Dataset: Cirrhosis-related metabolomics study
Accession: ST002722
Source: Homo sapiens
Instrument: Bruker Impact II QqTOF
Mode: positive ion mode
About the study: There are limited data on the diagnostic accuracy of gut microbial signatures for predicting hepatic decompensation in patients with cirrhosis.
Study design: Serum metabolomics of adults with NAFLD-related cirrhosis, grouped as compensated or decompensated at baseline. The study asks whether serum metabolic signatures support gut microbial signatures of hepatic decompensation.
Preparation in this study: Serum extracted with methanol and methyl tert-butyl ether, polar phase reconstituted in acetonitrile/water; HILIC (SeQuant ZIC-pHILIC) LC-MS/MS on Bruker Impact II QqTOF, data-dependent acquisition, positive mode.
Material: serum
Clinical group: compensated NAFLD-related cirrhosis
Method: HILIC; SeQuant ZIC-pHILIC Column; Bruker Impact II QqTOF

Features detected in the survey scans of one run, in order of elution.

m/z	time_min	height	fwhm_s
171.138	34.72	3.6e2	5
561.313	34.73	4.0e2	3
348.314	34.76	5.1e2	8
344.228	34.79	4.7e2	5
100.075	34.79	4.5e2	12
227.200	34.79	4.2e2	9
255.231	34.81	7.6e2	51
227.174	34.81	6.4e2	4
123.081	34.81	4.4e2	6
127.074	34.81	3.9e2	11
137.070	34.82	6.2e2	22
117.090	34.82	5.6e2	13
73.065	34.86	6.4e2	8
305.185	34.89	4.7e2	10
181.121	34.89	4.6e2	9
437.268	34.90	4.6e2	11
244.191	34.90	4.5e2	5
217.161	34.91	5.0e2	5
167.105	34.91	5.0e2	8
